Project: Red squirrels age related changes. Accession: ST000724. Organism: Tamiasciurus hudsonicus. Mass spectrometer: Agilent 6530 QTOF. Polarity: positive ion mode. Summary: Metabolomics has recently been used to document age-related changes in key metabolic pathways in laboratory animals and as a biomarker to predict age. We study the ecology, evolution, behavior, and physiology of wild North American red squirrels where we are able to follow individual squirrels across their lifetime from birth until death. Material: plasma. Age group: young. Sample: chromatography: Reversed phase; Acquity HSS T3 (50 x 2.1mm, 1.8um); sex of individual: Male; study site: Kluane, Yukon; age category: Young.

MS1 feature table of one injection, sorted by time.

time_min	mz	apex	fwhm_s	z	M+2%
18.51	733.139	3.4e3	4	1	102
18.52	533.326	9.4e3	8	1	-
18.52	273.115	4.7e3	3	-	-
18.52	560.263	9.8e3	7	-	-
18.52	570.219	9.0e3	8	1	-
18.52	237.151	4.1e3	4	-	-
18.53	516.299	1.0e4	9	1	16
18.53	569.214	6.1e3	8	-	-
18.54	469.185	6.9e3	4	1	-
18.54	251.162	6.1e3	4	1	-
18.54	361.201	3.3e3	5	-	-
18.54	429.197	3.1e3	7	-	-
18.55	462.268	1.6e4	9	1	11
18.55	285.104	5.4e3	6	1	-
18.56	585.232	1.5e4	4	1	10
18.56	387.218	6.9e3	6	1	-
18.56	254.085	4.1e3	5	-	-
18.57	295.110	4.7e3	6	1	-
18.57	227.165	2.7e3	7	-	-
18.57	996.471	2.6e3	5	-	-
18.58	456.225	5.6e3	4	-	-
18.58	990.456	5.4e3	5	1	29
18.58	660.295	3.4e3	5	1	-
18.58	535.266	2.9e3	3	1	-
18.59	404.302	1.8e4	6	1	-
18.59	419.208	1.5e4	5	1	12
18.59	401.197	1.2e4	5	1	-
18.59	851.398	1.1e4	4	1	19
18.59	491.137	1.1e4	6	1	-
18.59	475.169	9.7e3	6	1	11
18.59	521.172	8.7e3	6	1	-
18.59	358.295	8.4e3	6	1	-
18.59	873.404	8.2e3	4	1	20
18.59	405.301	4.8e3	7	-	-
18.59	446.255	4.7e3	7	-	-
18.59	927.346	3.9e3	5	1	42
18.59	674.298	3.9e3	4	2	-
18.59	818.505	3.8e3	4	1	21
18.59	402.201	3.6e3	5	-	-
18.59	394.130	3.4e3	5	2	-
18.60	716.419	1.3e4	4	1	16
18.60	481.182	4.3e3	7	1	-
18.60	119.086	4.1e3	5	-	-
18.60	490.132	3.9e3	6	-	-
18.60	453.170	3.2e3	6	-	-
18.60	285.188	3.0e3	7	-	-
18.60	227.084	2.7e3	6	2	-
18.61	285.185	4.1e3	5	-	-
18.62	572.290	3.3e3	4	-	-
18.64	373.200	4.7e3	4	1	-
18.66	357.204	1.6e4	4	1	8
18.66	335.222	7.9e3	5	1	10
18.66	407.241	3.4e3	9	1	-
18.67	456.331	3.2e3	5	-	-
18.69	199.169	4.2e3	6	1	14
18.69	239.162	3.9e3	7	-	-
18.70	294.204	7.7e3	5	-	-
18.70	272.223	6.4e3	5	-	-
18.71	254.211	4.0e3	5	-	-
18.72	343.224	2.7e3	5	-	-
18.73	139.966	3.4e3	116	-	-
18.75	140.988	2.6e3	4	-	-
18.77	155.143	6.9e3	6	1	-
18.78	215.165	4.5e3	5	-	-
18.78	221.154	2.6e3	7	-	-
18.79	277.178	3.2e3	6	1	-
18.79	221.151	2.6e3	8	-	-
18.80	157.048	2.6e3	8	-	-
18.81	323.184	3.1e3	9	1	-
18.83	296.220	4.2e3	6	1	-
18.84	128.988	7.4e3	376	-	-
18.84	351.215	5.1e3	13	1	-
18.84	113.964	4.2e3	379	-	-
18.87	333.204	3.2e3	10	-	-
18.87	576.332	2.6e3	6	1	-
18.87	367.246	1.0e4	12	1	-
18.87	311.221	3.6e3	6	-	-
18.87	357.204	2.6e3	9	-	-
18.88	389.230	3.5e3	7	1	-
18.90	198.186	4.5e3	5	-	-
18.90	253.179	2.7e3	5	-	-
18.92	220.168	2.7e3	5	-	-
18.92	243.137	2.9e3	7	-	-
18.94	110.009	5.3e3	377	-	-
18.95	295.226	3.3e3	6	-	-
18.97	355.247	2.9e3	5	-	-
18.98	318.264	2.9e3	5	-	-
19.02	121.099	6.0e3	5	1	-
19.02	83.086	3.5e3	5	-	-
19.02	311.157	8.0e3	5	1	-
19.02	95.086	5.0e3	5	-	-
19.02	151.148	4.1e3	5	-	-
19.02	265.170	3.9e3	4	-	-
19.02	153.591	3.5e3	5	2	-
19.02	149.132	3.4e3	5	-	-
19.02	109.101	3.4e3	5	-	-
19.03	153.128	1.8e4	5	1	-
19.03	244.227	9.7e3	5	1	-
19.03	144.586	6.6e3	5	-	-
19.05	335.221	8.0e3	6	1	-
19.05	295.223	3.5e3	8	-	-
19.08	519.329	1.1e4	5	1	11
19.08	479.337	1.0e4	5	1	-
19.08	319.195	4.8e3	5	1	32
19.08	517.245	4.4e3	5	1	-
19.08	461.325	3.6e3	5	1	-
19.12	265.178	4.5e3	6	-	-
19.12	365.230	2.9e3	4	1	-
19.13	158.998	1.4e4	378	-	-
19.13	167.142	4.9e3	6	1	-
19.13	328.231	3.1e3	6	-	-
19.18	298.179	7.6e3	5	-	-
19.18	370.296	5.0e3	6	-	-
19.21	343.296	9.1e3	5	1	-
19.22	140.989	3.3e3	11	-	-
19.24	158.010	2.7e3	134	-	-
19.27	144.586	5.1e3	5	-	-
19.27	143.992	3.7e3	6	-	-
19.27	265.166	3.4e3	4	-	-
19.27	153.591	3.1e3	5	-	-
19.27	149.132	3.0e3	5	-	-
19.27	109.101	2.9e3	5	-	-
19.27	295.222	2.7e3	10	-	-
19.28	135.117	1.7e4	5	1	-
19.28	167.143	7.6e3	5	1	-
19.28	311.156	7.3e3	5	1	-
19.28	121.100	4.8e3	4	-	-
19.28	459.202	3.5e3	6	-	-
19.28	151.148	3.4e3	5	-	-
19.28	83.086	2.7e3	5	-	-
19.29	153.128	1.5e4	5	1	-
19.29	244.227	9.5e3	5	1	-
19.29	224.207	4.0e3	6	-	-
19.29	95.086	3.9e3	5	-	-
19.29	437.220	2.7e3	6	1	-
19.35	233.190	4.8e3	5	1	-
19.36	389.230	3.6e3	10	1	-
19.37	281.174	3.9e3	5	-	-
19.37	299.164	6.2e3	4	1	-
19.38	407.241	9.9e3	6	1	-
19.40	504.254	3.6e3	5	1	-
19.42	677.319	8.3e3	4	2	-
19.42	921.420	4.7e3	5	1	-
19.43	493.153	1.8e4	7	1	-
19.43	421.224	1.8e4	5	1	13
19.43	492.145	1.1e4	6	-	-
19.43	458.708	1.1e4	5	2	-
19.43	477.185	1.0e4	6	1	11
19.43	309.207	7.9e3	10	-	-
19.43	534.319	7.7e3	5	1	-
19.43	931.376	6.0e3	5	1	52
19.43	295.082	5.6e3	4	-	-
19.43	915.406	5.3e3	5	1	-
19.43	896.432	4.6e3	4	2	-
19.43	262.193	4.6e3	4	-	-
19.44	523.186	1.8e4	7	1	8
19.45	400.307	1.1e4	5	1	-
19.45	483.198	6.7e3	8	1	11
19.47	273.182	3.4e3	9	-	-
19.47	387.220	2.9e3	8	-	-
19.48	333.208	2.7e3	6	-	-
19.49	407.241	1.6e4	5	1	-
19.50	258.243	7.2e3	5	1	-
19.52	409.256	6.0e3	6	1	-
19.52	293.209	2.7e3	4	-	-
19.52	331.190	1.1e4	10	1	-
19.53	235.168	4.0e3	5	1	-
19.56	372.311	5.2e3	5	-	-
19.57	512.336	9.7e3	5	1	-
19.59	338.266	4.1e3	5	-	-
19.60	317.213	2.9e3	4	-	-
19.62	239.163	2.8e3	4	-	-
19.63	303.160	3.4e3	5	-	-
19.66	536.334	7.3e3	6	-	-
19.66	140.989	3.1e3	9	-	-
19.66	558.316	3.1e3	6	-	-
19.67	286.637	3.8e3	5	1	-
19.67	611.308	2.7e3	4	-	-
19.68	556.302	8.0e3	5	1	-
19.68	606.336	3.4e3	8	-	-
19.68	427.322	2.7e3	4	1	-
19.69	565.306	7.0e3	5	1	-
19.69	983.679	6.5e3	4	1	26
19.71	429.284	4.2e3	13	-	-
19.72	335.220	1.7e4	5	1	-
19.73	293.211	6.7e3	10	-	-
19.73	311.221	6.2e3	10	-	-
19.73	313.236	2.7e3	6	1	-
19.77	291.196	1.5e4	5	1	-
19.79	479.337	5.0e3	5	1	-
19.79	501.319	3.5e3	5	1	-
19.79	140.994	3.4e3	48	-	-
19.79	227.201	2.7e3	7	-	-
19.80	267.193	3.9e3	7	-	-
19.80	359.212	3.1e3	6	-	-
19.81	315.233	4.6e3	4	1	-
19.82	435.202	5.7e3	6	1	-
19.82	337.224	3.7e3	3	-	-
19.82	309.205	2.6e3	7	-	-
19.83	286.637	6.8e3	7	-	-
19.83	267.664	3.9e3	5	-	-
19.84	325.200	4.7e3	7	1	-
19.85	325.202	4.0e3	6	1	-
19.85	347.188	3.6e3	5	1	-
19.85	357.204	3.3e3	6	-	-
19.85	199.170	2.8e3	6	-	-
19.86	235.169	1.8e4	5	1	-
19.87	556.302	1.0e4	7	1	-
19.87	221.152	4.5e3	5	-	-
19.87	263.166	3.6e3	4	-	-
19.89	399.203	4.9e3	6	-	-
19.90	142.966	4.4e3	13	-	-
19.91	332.280	7.8e3	5	1	-
19.92	492.273	3.0e3	7	-	-
19.92	578.346	2.8e3	7	1	-
19.97	265.179	3.7e3	26	-	-
19.97	296.223	5.0e3	4	1	-
19.98	301.180	6.7e3	5	1	-
19.99	278.639	2.6e3	5	-	-
20.00	558.317	1.7e4	5	1	10
20.00	518.323	6.3e3	6	-	-
20.01	407.241	5.5e3	5	1	-
20.02	552.330	1.2e4	6	1	-
20.02	519.314	4.4e3	6	1	-
20.02	337.233	3.4e3	26	-	-
20.02	574.314	6.9e3	5	1	18
20.02	371.207	5.2e3	5	1	-
20.02	612.292	4.4e3	6	1	-
20.02	597.332	4.1e3	6	-	-
20.02	299.120	4.1e3	7	-	-
20.02	598.323	3.5e3	6	1	-
20.03	961.699	1.9e4	3	1	22
20.03	463.343	9.0e3	5	-	-
20.03	526.410	5.0e3	5	1	-
20.03	512.396	4.0e3	5	1	-
20.03	743.510	3.3e3	4	2	-
20.03	691.445	2.9e3	5	-	-
20.03	379.247	2.7e3	6	1	-
20.04	606.334	1.2e4	6	1	16
20.04	445.330	9.9e3	6	1	-
20.04	351.219	9.3e3	6	1	-
20.04	622.304	7.4e3	6	1	-
20.04	339.252	5.2e3	5	1	-
20.04	624.313	3.9e3	6	1	40
20.04	252.128	3.8e3	6	-	-
20.07	265.181	3.0e3	4	-	-
20.07	476.281	2.6e3	5	1	-
20.07	281.176	3.3e3	5	-	-
20.10	330.257	4.8e3	5	-	-
20.10	425.195	3.6e3	5	1	-
20.10	372.311	3.3e3	5	-	-
20.12	556.301	7.9e3	5	1	-
20.12	286.636	6.1e3	5	-	-
20.13	465.288	3.4e3	9	1	-
20.14	267.193	3.5e3	6	-	-
20.14	349.176	2.8e3	10	-	-
20.14	643.419	2.7e3	4	-	-
20.14	538.254	2.7e3	9	1	-
20.15	464.284	1.0e4	9	-	-
20.15	522.287	5.2e3	9	-	-
20.15	175.089	4.7e3	4	-	-
20.15	261.148	3.1e3	6	-	-
20.16	536.334	9.9e3	5	-	-
20.16	558.318	5.5e3	5	-	-
20.16	518.325	4.6e3	6	1	-
20.20	432.333	1.3e4	5	1	7
20.20	461.218	3.7e3	6	1	-
20.20	421.256	3.0e3	8	1	-
20.20	439.235	2.7e3	5	-	-
20.21	129.055	5.1e3	5	-	-
20.21	259.190	4.8e3	5	-	-
20.22	147.067	3.6e3	5	-	-
20.23	249.185	1.3e4	5	1	-
20.23	365.139	4.8e3	5	1	-
20.23	221.153	4.0e3	6	1	-
20.23	365.229	4.3e3	11	1	-
20.23	271.167	3.4e3	3	-	-
20.23	451.175	3.4e3	5	-	-
20.25	295.227	5.8e3	6	1	-
20.26	263.164	1.2e4	5	1	-
20.26	387.217	6.5e3	5	1	-
20.26	241.183	4.1e3	6	-	-
20.28	625.321	7.3e3	4	1	15
20.28	603.338	3.6e3	5	1	-
20.28	129.982	2.9e3	157	-	-
20.28	267.194	5.0e3	9	-	-
20.28	287.163	3.3e3	6	-	-
20.29	536.336	1.3e4	5	1	8
20.29	558.318	4.0e3	5	-	-
20.30	310.237	4.5e3	5	-	-
20.30	518.325	2.8e3	6	-	-
20.31	288.254	3.4e3	5	-	-
20.31	553.333	2.9e3	8	-	-
20.32	225.152	6.3e3	4	1	-
20.34	552.330	1.1e4	7	-	-
20.36	325.190	1.1e4	5	1	-
20.36	635.378	3.5e3	5	1	17
20.36	577.375	3.0e3	5	1	-
20.37	142.968	4.3e3	34	-	-
20.38	261.147	3.3e3	4	-	-
20.39	297.241	5.8e3	5	1	-
20.39	186.984	3.9e3	114	-	-
20.40	279.231	5.9e3	4	1	-
20.40	221.154	5.8e3	5	-	-
20.40	315.253	5.3e3	5	1	-
20.40	177.104	2.8e3	3	-	-
20.41	471.200	3.7e3	6	-	-
20.43	409.221	1.7e4	5	1	8
20.43	404.265	4.1e3	5	-	-
20.43	369.228	3.3e3	4	-	-
20.43	266.210	6.6e3	5	-	-
20.43	244.227	5.8e3	5	1	-
20.43	295.196	3.4e3	4	-	-
20.43	538.351	2.8e3	7	1	-
20.45	365.230	5.2e3	8	-	-
20.45	389.232	3.3e3	8	1	-
20.46	291.194	4.9e3	4	-	-
20.47	347.221	3.0e3	5	1	-
20.48	365.233	4.7e3	5	1	-
20.48	255.196	3.6e3	6	-	-
20.52	381.262	9.9e3	6	1	-
20.53	200.201	1.0e4	5	1	-
20.53	222.183	2.9e3	5	-	-
20.53	303.195	1.1e4	5	1	-
20.53	263.200	9.5e3	5	1	-
20.53	205.195	5.5e3	5	-	-
20.54	421.222	1.2e4	5	1	-
20.55	251.165	5.5e3	3	-	-
20.57	383.223	4.7e3	5	-	-
20.61	536.335	1.3e4	10	1	-
20.61	558.316	4.1e3	5	1	-
20.61	373.271	3.0e3	3	-	-
20.62	287.646	3.1e3	6	2	-
20.63	301.216	1.0e4	5	1	-
20.63	365.225	9.0e3	8	1	-
20.63	309.238	2.6e3	6	-	-
20.64	163.076	4.1e3	9	1	-
20.65	349.235	1.2e4	5	1	-
20.67	262.181	7.5e3	4	-	-
20.68	139.967	2.6e3	12	-	-
20.68	319.227	1.0e4	5	1	-
20.68	359.221	7.0e3	5	1	-
20.69	277.182	4.2e3	4	-	-
20.70	355.225	4.2e3	4	-	-
20.70	357.273	3.0e3	5	-	-
20.70	317.212	2.8e3	6	-	-
20.71	398.328	3.3e3	5	1	-
20.71	357.277	3.0e3	4	-	-
20.72	140.962	2.6e3	14	-	-
20.73	300.290	9.2e3	5	1	-
20.75	544.176	2.6e3	5	-	-
20.76	590.239	3.7e3	5	1	-
20.77	311.222	4.1e3	9	-	-
20.77	142.969	4.0e3	18	-	-
20.78	293.211	5.5e3	9	-	-
20.78	332.233	4.5e3	5	-	-
20.78	538.349	3.6e3	9	1	-
20.80	57.071	4.0e3	5	-	-
20.81	579.294	4.3e3	3	1	-
20.82	381.262	5.9e3	9	1	-
20.83	536.335	7.0e3	10	1	-
20.83	249.183	3.6e3	6	-	-
20.85	373.234	5.6e3	4	1	-
20.85	487.324	4.0e3	12	-	-
20.87	211.110	4.6e3	5	-	-
20.88	446.348	1.6e4	5	1	7
20.88	339.251	1.1e4	4	1	-
20.88	281.246	4.3e3	7	1	-
20.88	601.293	2.6e3	3	-	-
20.88	351.117	2.6e3	4	-	-
20.88	313.145	1.4e4	4	1	-
20.88	91.055	4.4e3	5	-	-
20.94	291.229	5.2e3	4	1	-
20.96	413.218	4.5e3	7	1	-
20.97	149.023	1.6e4	4	-	-
20.97	579.294	1.1e4	3	1	-
20.97	387.215	5.5e3	5	1	-
20.97	469.294	5.3e3	4	1	-
20.98	447.312	9.6e3	4	1	-
20.98	324.218	2.7e3	4	-	-
20.99	387.280	3.7e3	4	-	-
20.99	454.294	3.3e3	6	-	-
20.99	330.338	3.1e3	5	1	-
21.01	265.183	2.7e3	5	-	-
21.03	315.195	1.3e4	4	1	-
21.03	337.179	7.7e3	4	-	-
21.03	337.230	5.6e3	6	-	-
21.03	315.197	9.8e3	6	1	-
21.03	142.971	3.3e3	14	-	-
21.08	391.246	6.9e3	8	1	-
21.08	305.243	2.8e3	5	-	-
21.08	558.319	3.7e3	5	1	-
21.08	536.335	3.4e3	5	1	-
21.08	235.167	3.2e3	6	-	-
21.09	501.318	3.1e3	5	-	-
21.10	378.242	7.9e3	5	1	-
21.10	381.259	3.1e3	9	1	-
21.12	302.305	7.7e3	4	1	-
21.12	372.274	2.8e3	5	-	-
21.13	295.170	6.0e3	4	-	-
